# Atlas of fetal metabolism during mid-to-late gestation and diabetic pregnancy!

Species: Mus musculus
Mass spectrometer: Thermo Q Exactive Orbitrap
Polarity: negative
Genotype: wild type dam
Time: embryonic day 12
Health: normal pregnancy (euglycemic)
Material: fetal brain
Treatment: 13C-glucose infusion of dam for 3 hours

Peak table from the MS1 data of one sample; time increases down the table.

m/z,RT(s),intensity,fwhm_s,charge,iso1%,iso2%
454.1472,335,1.8e4,19,-,-,-
223.0265,335,1.6e4,19,-,-,-
94.9819,335,1.5e4,19,-,-,-
269.2106,335,1.5e4,96,-,-,-
232.0811,335,1.4e4,19,-,-,-
156.9414,335,1.3e4,22,-,-,-
142.0855,335,1.0e4,26,-,-,-
128.0698,338,1.4e5,26,-,-,-
151.0242,338,7.8e4,29,-,-,-
207.0492,338,6.6e4,32,-,-,-
191.0277,338,6.5e4,35,-,-,-
190.9871,338,3.8e4,38,-,-,-
302.1340,338,2.9e4,23,-,-,-
166.9555,338,2.3e4,45,-,-,-
290.0865,338,1.7e4,45,-,-,-
206.9482,338,1.2e4,16,-,-,-
168.0760,341,2.1e5,23,1,7,-
206.0450,341,1.2e5,54,-,-,-
150.0402,341,7.5e4,26,-,-,-
122.9657,341,5.9e4,51,-,-,-
391.5690,341,4.7e4,23,-,-,-
171.0757,341,4.6e4,57,-,-,-
192.0861,341,4.1e4,29,-,-,-
265.0427,341,3.7e4,29,-,-,-
188.9376,341,3.3e4,35,-,-,-
184.9870,341,3.2e4,108,-,-,-
116.0654,341,3.0e4,23,-,-,-
215.0457,341,3.0e4,51,-,-,-
140.9763,341,2.4e4,45,-,-,-
94.9890,341,2.2e4,166,-,-,-
220.9347,341,2.2e4,45,-,-,-
272.0172,341,2.0e4,32,-,-,-
455.0941,341,2.0e4,13,-,-,-
185.0551,341,1.7e4,42,-,-,-
257.9230,341,1.5e4,35,-,-,-
312.0091,341,1.4e4,16,-,-,-
127.0130,341,1.4e4,44,-,-,-
138.9396,341,1.3e4,19,-,-,-
336.1181,341,1.2e4,13,-,-,-
233.0763,345,1.8e5,26,1,13,-
250.0351,345,9.7e4,51,-,-,-
784.1457,345,9.1e4,23,1,38,-
143.0443,345,8.7e4,29,-,-,-
258.9194,345,5.0e4,51,-,-,-
298.9117,345,3.4e4,29,-,-,-
174.9529,345,2.9e4,39,-,-,-
240.0529,345,2.8e4,26,-,-,-
290.0275,345,2.5e4,35,-,-,-
355.0958,345,1.6e4,19,-,-,-
306.0560,345,1.6e4,23,-,-,-
194.9383,345,1.5e4,26,-,-,-
470.0061,345,1.5e4,19,-,-,-
165.0750,348,1.9e5,23,1,11,-
206.0651,348,1.7e5,26,1,14,-
149.0436,348,1.7e5,32,-,-,-
140.9844,348,1.5e5,76,-,-,-
184.9662,348,5.9e4,82,-,-,-
296.0718,348,5.8e4,26,-,-,-
154.9454,348,4.5e4,42,-,-,-
232.9230,348,3.7e4,39,-,-,-
209.0752,348,3.5e4,23,-,-,-
254.0688,348,3.1e4,26,-,-,-
215.0545,348,3.1e4,133,-,-,-
134.9712,348,2.6e4,38,-,-,-
184.9334,348,2.4e4,42,-,-,-
342.0410,348,2.1e4,16,-,-,-
177.0388,348,1.5e4,41,-,-,-
217.0701,348,1.4e4,29,-,-,-
342.1320,348,1.4e4,19,-,-,-
254.0138,351,2.0e5,39,-,-,-
114.0671,351,7.3e4,26,-,-,-
179.0332,351,6.8e4,32,-,-,-
225.0535,351,5.8e4,32,-,-,-
192.0493,351,5.0e4,26,-,-,-
218.0289,351,4.4e4,35,-,-,-
189.0747,351,3.9e4,85,-,-,-
288.0197,351,3.6e4,22,-,-,-
173.9558,351,3.4e4,42,-,-,-
145.0599,351,3.3e4,29,-,-,-
201.0861,351,2.4e4,29,-,-,-
238.0292,351,2.3e4,16,-,-,-
420.1418,351,2.3e4,26,-,-,-
210.0421,351,2.2e4,19,-,-,-
295.9947,351,1.9e4,19,-,-,-
205.0810,351,1.7e4,19,-,-,-
125.0338,351,1.7e4,45,-,-,-
310.1278,351,1.6e4,35,-,-,-
136.9895,351,1.3e4,54,-,-,-
313.0023,351,1.2e4,22,-,-,-
132.0284,354,2.1e5,42,1,10,-
212.0216,354,2.1e5,19,-,-,-
88.0386,354,1.1e5,26,-,-,-
131.0443,354,1.1e5,23,-,-,-
300.0376,354,1.0e5,35,-,-,-
187.1069,354,8.1e4,26,-,-,-
196.0268,354,5.2e4,32,-,-,-
292.0457,354,5.1e4,23,-,-,-
234.0602,354,4.9e4,26,-,-,-
128.0083,354,4.7e4,26,-,-,-
336.8965,354,3.9e4,32,-,-,-
